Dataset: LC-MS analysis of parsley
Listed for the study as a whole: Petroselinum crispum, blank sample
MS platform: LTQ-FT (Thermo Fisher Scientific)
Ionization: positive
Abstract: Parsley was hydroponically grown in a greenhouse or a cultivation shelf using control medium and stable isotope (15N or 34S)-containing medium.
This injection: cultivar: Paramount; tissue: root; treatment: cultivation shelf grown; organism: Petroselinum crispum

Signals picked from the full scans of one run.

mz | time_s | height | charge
512.248 | 709 | 1.9e5 | -
552.871 | 709 | 1.9e5 | -
561.197 | 709 | 1.7e5 | -
1170.060 | 709 | 1.7e5 | 2
1266.938 | 709 | 1.6e5 | 3
1242.845 | 709 | 1.6e5 | 2
560.323 | 709 | 1.5e5 | -
1133.543 | 709 | 1.4e5 | -
731.353 | 712 | 6.2e5 | 2
878.089 | 712 | 4.3e5 | 3
1024.159 | 712 | 4.3e5 | -
828.731 | 712 | 3.9e5 | 3
950.456 | 712 | 3.4e5 | 2
1169.559 | 712 | 2.6e5 | 3
780.042 | 712 | 2.4e5 | 3
962.246 | 712 | 2.4e5 | -
562.952 | 712 | 2.3e5 | -
1120.871 | 712 | 2.2e5 | 3
1206.327 | 712 | 2.0e5 | -
552.877 | 712 | 1.9e5 | -
1243.097 | 712 | 1.7e5 | -
1316.127 | 712 | 1.7e5 | 2
967.418 | 712 | 1.6e5 | -
1124.113 | 712 | 1.6e5 | -
1096.525 | 712 | 1.5e5 | 2
747.090 | 714 | 1.7e5 | -
147.076 | 716 | 2.1e5 | -
552.886 | 716 | 1.7e5 | -
691.084 | 721 | 1.9e5 | -
552.869 | 721 | 1.7e5 | -
651.245 | 723 | 2.4e5 | -
614.284 | 725 | 1.7e5 | -
552.857 | 725 | 1.4e5 | -
490.176 | 731 | 2.1e5 | 1
365.165 | 738 | 3.2e5 | 1
492.192 | 738 | 3.0e5 | 1
183.086 | 738 | 1.8e5 | 1
183.086 | 738 | 1.8e5 | 1
652.228 | 742 | 1.7e6 | 1
543.132 | 744 | 1.1e6 | 1
1047.302 | 744 | 5.6e5 | 1
522.202 | 744 | 5.4e5 | 1
1156.398 | 744 | 2.3e5 | 1
687.255 | 744 | 1.6e5 | 1
685.239 | 746 | 8.6e5 | 1
651.245 | 746 | 6.5e5 | 1
525.202 | 746 | 6.2e5 | 1
667.229 | 746 | 3.0e5 | 1
1026.372 | 746 | 2.7e5 | 1
325.113 | 748 | 4.4e5 | -
489.192 | 767 | 2.3e5 | 1
618.235 | 769 | 6.2e5 | 1
432.207 | 769 | 1.9e5 | -
960.351 | 769 | 1.7e5 | 1
276.119 | 773 | 4.4e5 | 1
343.123 | 773 | 2.6e5 | 1
1027.355 | 773 | 2.4e5 | 1
325.113 | 774 | 1.8e6 | 1
286.092 | 774 | 6.9e5 | 1
685.239 | 774 | 3.7e5 | -
505.176 | 774 | 2.4e5 | -
847.293 | 774 | 1.5e5 | 1
1369.471 | 774 | 1.4e5 | 1
649.218 | 776 | 6.5e5 | 1
667.229 | 776 | 2.3e5 | 1
381.079 | 778 | 7.3e5 | 1
487.165 | 780 | 3.4e5 | 1
388.181 | 780 | 1.5e5 | -
360.150 | 782 | 1.1e6 | 1
458.187 | 782 | 4.7e5 | 1
1065.312 | 790 | 1.6e5 | 1
543.132 | 796 | 4.2e5 | 1
522.202 | 798 | 4.1e5 | 1
864.319 | 798 | 1.5e5 | 1
702.265 | 806 | 9.6e5 | 1
723.195 | 806 | 4.6e5 | 1
1044.383 | 806 | 4.0e5 | 1
864.319 | 828 | 2.3e5 | 1
522.202 | 830 | 4.8e5 | 1
543.132 | 830 | 3.3e5 | 1
664.116 | 833 | 4.1e5 | 1
621.187 | 833 | 2.2e5 | 1
638.213 | 833 | 1.8e5 | 1
614.300 | 833 | 1.7e5 | -
263.087 | 835 | 6.1e5 | 1
332.134 | 835 | 3.2e5 | 1
380.166 | 835 | 3.1e5 | -
738.266 | 835 | 2.7e5 | 1
613.159 | 835 | 2.3e5 | 1
552.870 | 835 | 1.5e5 | -
691.087 | 835 | 1.4e5 | -
962.245 | 835 | 1.4e5 | -
964.826 | 835 | 1.4e5 | -
762.266 | 835 | 1.4e5 | -
517.717 | 835 | 1.4e5 | -
928.270 | 835 | 1.3e5 | 1
308.091 | 836 | 8.5e5 | 1
692.217 | 836 | 6.9e5 | 1
570.171 | 836 | 4.0e5 | 1
326.144 | 836 | 2.5e5 | 1
514.213 | 836 | 2.2e5 | 1
614.308 | 836 | 1.5e5 | -
502.212 | 838 | 1.8e6 | 1
769.260 | 838 | 2.3e5 | 1
339.092 | 838 | 1.5e5 | -
807.216 | 838 | 1.4e5 | 1
402.160 | 840 | 3.7e5 | 1
786.287 | 840 | 2.2e5 | 1
423.090 | 840 | 1.9e5 | 1
460.202 | 840 | 1.5e5 | -
564.176 | 855 | 1.7e5 | 1
585.106 | 855 | 1.3e5 | 1
381.079 | 872 | 1.7e5 | -
492.174 | 874 | 2.4e5 | 1
360.150 | 884 | 2.6e5 | 1
210.061 | 896 | 1.5e5 | 1
470.186 | 1050 | 1.6e5 | -
522.217 | 1090 | 9.9e5 | 1
358.170 | 1100 | 2.6e5 | -
698.307 | 1100 | 1.5e5 | -
308.091 | 1218 | 5.6e5 | 1
570.170 | 1218 | 2.4e5 | -
664.116 | 1218 | 1.9e5 | 1
490.195 | 1218 | 1.7e5 | 1
550.197 | 1226 | 1.8e5 | 1
472.238 | 1238 | 2.5e5 | 1
470.186 | 1277 | 3.1e5 | 1
514.176 | 1277 | 2.7e5 | 1
402.160 | 1277 | 2.6e5 | 1
742.296 | 1277 | 2.0e5 | 1
338.144 | 1283 | 1.8e5 | 1
358.170 | 1287 | 5.8e5 | 1
698.306 | 1291 | 3.7e5 | 1
358.170 | 1340 | 4.3e5 | -
472.238 | 1413 | 4.6e5 | 1
552.228 | 1434 | 2.3e5 | 1
522.217 | 1442 | 2.0e5 | 1
472.238 | 1474 | 3.3e5 | 1
481.105 | 1488 | 4.6e5 | 1
538.127 | 1493 | 1.7e5 | 1
821.243 | 1497 | 1.5e5 | 1
698.306 | 1503 | 6.2e6 | 1
358.170 | 1503 | 2.4e6 | 1
473.187 | 1503 | 3.4e5 | 1
605.229 | 1503 | 3.1e5 | 1
719.238 | 1503 | 1.9e5 | 1
703.264 | 1503 | 1.7e5 | 1
386.202 | 1503 | 1.6e5 | 1
1038.447 | 1503 | 1.6e5 | 1
265.092 | 1503 | 1.4e5 | -
379.270 | 1525 | 6.2e5 | 1
481.105 | 1561 | 7.6e5 | 1
538.126 | 1572 | 5.9e5 | 1
416.176 | 1582 | 1.4e5 | 1
488.160 | 1660 | 3.3e5 | 1
372.186 | 1668 | 7.5e5 | 1
726.338 | 1670 | 4.1e5 | 1
322.212 | 1684 | 2.8e5 | 1
726.338 | 1694 | 7.8e5 | 1
488.161 | 1694 | 1.4e5 | 1
372.186 | 1696 | 9.9e5 | 1
520.238 | 1698 | 4.1e5 | 1
322.212 | 1716 | 1.1e6 | 1
312.129 | 1727 | 2.2e5 | 1
589.197 | 1727 | 1.8e5 | 1
606.223 | 1727 | 1.7e5 | 1
460.181 | 1733 | 6.0e5 | 1
312.129 | 1754 | 1.5e5 | 1
322.212 | 1756 | 1.2e6 | 1
430.191 | 1846 | 1.6e5 | 1
474.254 | 1869 | 1.5e5 | 1
446.223 | 1869 | 1.5e5 | 1
205.096 | 2020 | 1.9e5 | 1
205.097 | 2022 | 3.0e5 | 1
593.197 | 2022 | 2.8e5 | 1
620.208 | 2028 | 6.1e5 | 1
205.097 | 2029 | 2.7e5 | -
651.239 | 2033 | 4.6e5 | 1
464.176 | 2054 | 5.2e5 | 1
665.228 | 2065 | 1.8e5 | 1
682.255 | 2074 | 2.1e5 | 1
351.177 | 2100 | 1.4e5 | 1
667.243 | 2102 | 7.3e5 | 1
684.270 | 2102 | 7.1e5 | 1
682.255 | 2136 | 1.5e5 | -
555.317 | 2154 | 2.0e5 | 1
485.222 | 2165 | 4.2e5 | 1
611.160 | 2167 | 1.7e5 | 1
641.171 | 2192 | 2.2e5 | 1
770.271 | 2207 | 1.6e5 | 1
595.164 | 2211 | 8.3e5 | 1
363.191 | 2217 | 3.8e5 | 1
420.186 | 2240 | 5.0e5 | 1
521.201 | 2261 | 4.0e5 | 1
556.238 | 2261 | 3.7e5 | 1
727.207 | 2264 | 3.0e5 | 1
714.281 | 2272 | 3.0e5 | 1
377.145 | 2288 | 3.5e5 | 1
697.160 | 2331 | 2.5e5 | 1
550.176 | 2336 | 1.7e5 | 1
714.260 | 2361 | 4.9e5 | 1
679.222 | 2363 | 9.9e5 | 1
491.190 | 2384 | 1.7e6 | 1
526.228 | 2384 | 8.8e5 | 1
457.218 | 2403 | 4.1e5 | 1
800.281 | 2405 | 3.3e5 | 1
813.207 | 2426 | 3.0e5 | 1
552.228 | 2472 | 1.6e6 | 1
1086.424 | 2474 | 1.5e5 | 1
373.113 | 2480 | 3.0e5 | -
390.139 | 2480 | 1.6e5 | 1
508.202 | 2492 | 1.5e5 | 1
498.197 | 2492 | 1.4e5 | 1
800.260 | 2505 | 1.5e5 | 1
765.223 | 2511 | 3.2e5 | 1
599.196 | 2513 | 4.0e5 | 1
436.217 | 2515 | 1.8e5 | 1
609.144 | 2527 | 5.3e5 | 1
512.176 | 2540 | 1.9e5 | 1
484.275 | 2550 | 2.1e5 | 1
484.301 | 2552 | 1.7e5 | 1
727.207 | 2556 | 3.5e5 | 1
608.219 | 2568 | 1.3e5 | 1
503.190 | 2574 | 3.1e6 | 1
1058.424 | 2574 | 3.3e5 | 1
699.280 | 2574 | 2.3e5 | 1
311.128 | 2574 | 1.5e5 | 1
538.228 | 2576 | 1.3e6 | 1
503.180 | 2576 | 1.4e5 | 1
638.228 | 2583 | 2.1e6 | 1
697.196 | 2603 | 6.3e5 | 1
815.275 | 2611 | 4.6e5 | 1
638.228 | 2613 | 2.2e6 | 1
671.218 | 2628 | 2.8e5 | 1
688.244 | 2628 | 1.4e5 | 1
695.145 | 2688 | 3.2e5 | 1
909.329 | 2698 | 4.7e5 | 1
724.227 | 2702 | 2.8e6 | 1
497.114 | 2702 | 5.0e5 | 1
707.204 | 2702 | 3.4e5 | 1
479.103 | 2702 | 1.7e5 | 1
729.185 | 2702 | 1.4e5 | 1
515.124 | 2704 | 1.4e5 | 1
813.209 | 2708 | 2.1e5 | 1
563.212 | 2716 | 2.3e5 | 1
1130.307 | 2725 | 2.0e6 | 1
1129.238 | 2725 | 2.7e5 | 1
565.154 | 2727 | 2.3e7 | 1
565.142 | 2729 | 1.0e6 | 1
271.060 | 2729 | 3.5e5 | 1
565.122 | 2729 | 1.9e5 | 1
1129.300 | 2735 | 4.1e6 | -
563.213 | 2745 | 2.3e5 | 1
1159.315 | 2765 | 1.7e5 | 1
595.164 | 2767 | 3.3e6 | 1
1189.325 | 2767 | 2.9e5 | 1
671.232 | 2791 | 2.9e6 | 1
706.271 | 2791 | 6.0e5 | 1
1283.406 | 2791 | 2.2e5 | 1
653.224 | 2791 | 1.5e5 | 1
595.165 | 2793 | 6.1e6 | 1
1189.327 | 2793 | 6.4e5 | 1
651.154 | 2817 | 1.1e7 | 1
1301.306 | 2817 | 3.9e5 | 1
543.171 | 2823 | 2.9e5 | 1
549.175 | 2840 | 5.1e5 | 1
653.223 | 2840 | 1.8e5 | 1
433.112 | 2842 | 8.6e5 | 1
567.186 | 2842 | 2.2e5 | 1
746.266 | 2842 | 1.8e5 | 1
737.229 | 2846 | 3.8e5 | 1
900.379 | 2848 | 3.4e5 | 1
769.318 | 2850 | 4.3e5 | 1
1301.305 | 2866 | 3.2e6 | 1
651.154 | 2875 | 4.0e7 | 1
271.060 | 2876 | 2.8e5 | -
1331.317 | 2902 | 3.1e5 | 1
1361.326 | 2926 | 4.2e5 | 1
681.164 | 2927 | 1.2e7 | 1
693.202 | 2936 | 2.3e5 | 1
679.298 | 2938 | 2.9e5 | 1
731.112 | 2940 | 1.5e5 | 1
524.180 | 2950 | 1.2e6 | 2
1047.355 | 2950 | 1.8e5 | 1
737.130 | 2956 | 3.2e5 | 1
737.153 | 2959 | 6.6e6 | 1
823.229 | 2974 | 2.8e5 | 1
629.171 | 2974 | 1.8e5 | 1
437.172 | 2978 | 1.3e5 | 2
675.264 | 2988 | 4.0e5 | 1
609.181 | 2993 | 4.0e5 | 1
519.112 | 3003 | 3.9e6 | 1
1037.220 | 3003 | 1.9e5 | 1
669.217 | 3006 | 5.6e5 | 1
707.218 | 3020 | 3.3e5 | 1
1023.277 | 3042 | 1.3e5 | 1
653.221 | 3050 | 4.6e6 | -
688.260 | 3050 | 6.2e5 | 1
772.286 | 3056 | 1.7e5 | 2
875.311 | 3058 | 9.2e5 | 1
437.172 | 3058 | 8.3e5 | -
873.338 | 3058 | 1.9e5 | 1
779.203 | 3064 | 1.9e5 | 1
654.226 | 3068 | 1.4e6 | 1
889.292 | 3070 | 2.2e5 | 1
476.176 | 3078 | 1.8e5 | 1
607.165 | 3104 | 2.4e5 | 1
719.218 | 3104 | 1.5e5 | 1
721.233 | 3121 | 3.9e5 | 1
695.181 | 3124 | 1.0e6 | 1
437.172 | 3132 | 3.8e5 | 2
793.217 | 3143 | 2.2e5 | 1
490.192 | 3172 | 2.2e5 | 1
585.181 | 3195 | 1.5e5 | 1
742.284 | 3199 | 4.8e5 | 1
873.296 | 3205 | 1.5e5 | 1
501.144 | 3226 | 9.3e5 | 1
1119.558 | 3226 | 5.3e5 | 1
957.504 | 3226 | 4.6e5 | 1
1136.586 | 3226 | 3.3e5 | 1
1120.061 | 3226 | 2.1e5 | 2
663.197 | 3226 | 1.5e5 | 1
807.234 | 3235 | 2.9e5 | 1
566.252 | 3293 | 1.2e6 | 1
742.284 | 3307 | 5.4e5 | 1
517.301 | 3322 | 2.6e5 | 1
831.233 | 3351 | 1.6e5 | 1
517.301 | 3364 | 3.4e5 | 1
798.304 | 3364 | 2.4e5 | 1
479.154 | 3378 | 1.4e5 | 1
798.302 | 3397 | 1.5e6 | 1
833.249 | 3419 | 1.5e5 | 1
726.290 | 3435 | 1.4e5 | 1
798.302 | 3462 | 4.2e6 | 1
740.268 | 3486 | 6.4e5 | 1
566.253 | 3507 | 2.6e5 | 1
741.282 | 3511 | 6.8e5 | 1
798.303 | 3515 | 6.6e5 | 1
468.258 | 3546 | 8.9e5 | 1
566.253 | 3552 | 2.0e5 | 1
552.237 | 3552 | 1.5e5 | 1
766.330 | 3554 | 1.9e6 | 1
598.279 | 3564 | 3.0e5 | 1
550.258 | 3568 | 2.2e5 | 1
582.248 | 3570 | 3.4e5 | 1
782.309 | 3596 | 2.0e5 | 1
798.304 | 3610 | 2.9e5 | 1
436.232 | 3613 | 1.4e6 | 1
407.254 | 3615 | 1.6e5 | 1
566.253 | 3617 | 2.3e5 | 1
582.248 | 3619 | 3.4e5 | 1
564.237 | 3619 | 2.4e5 | 1
637.289 | 3621 | 4.0e5 | 1
568.268 | 3629 | 8.0e5 | 1
1028.340 | 3642 | 2.0e5 | 1
798.303 | 3661 | 2.5e5 | 1
453.259 | 3692 | 1.6e6 | 1
728.305 | 3694 | 5.3e5 | 1
638.273 | 3698 | 1.1e6 | 1
782.309 | 3704 | 1.8e5 | 1
280.227 | 3712 | 1.5e5 | 1
798.307 | 3722 | 1.3e6 | 1
691.097 | 3724 | 1.5e5 | -
113.253 | 3726 | 1.6e5 | -
552.851 | 3728 | 2.9e5 | -
691.061 | 3728 | 2.9e5 | -
789.781 | 3728 | 1.9e5 | -
1132.006 | 3730 | 9.7e5 | 1
548.244 | 3730 | 6.3e5 | 1
614.303 | 3730 | 4.5e5 | -
962.244 | 3730 | 3.9e5 | -
964.826 | 3730 | 3.7e5 | -
959.676 | 3730 | 3.1e5 | -
1120.609 | 3730 | 3.0e5 | -
843.097 | 3730 | 3.0e5 | -
967.422 | 3730 | 2.9e5 | -
1127.638 | 3730 | 2.4e5 | -
1122.358 | 3730 | 2.4e5 | -
1124.113 | 3730 | 2.2e5 | -
789.807 | 3730 | 2.1e5 | -
1125.873 | 3730 | 2.0e5 | -
563.836 | 3730 | 2.0e5 | -
1414.130 | 3730 | 2.0e5 | 2
519.212 | 3730 | 1.9e5 | 2
841.125 | 3730 | 1.7e5 | -
520.465 | 3730 | 1.6e5 | 1
846.073 | 3730 | 1.6e5 | -
483.073 | 3730 | 1.5e5 | -
1348.917 | 3730 | 1.4e5 | -
481.779 | 3730 | 1.4e5 | -
425.289 | 3730 | 1.4e5 | -
1343.878 | 3730 | 1.3e5 | -
674.484 | 3730 | 1.3e5 | -
566.251 | 3731 | 1.8e8 | 1
1131.503 | 3731 | 5.7e6 | 1
562.953 | 3731 | 3.7e5 | -
517.717 | 3731 | 3.3e5 | -
750.205 | 3731 | 2.8e5 | -
614.741 | 3731 | 2.7e5 | -
561.196 | 3731 | 2.6e5 | -
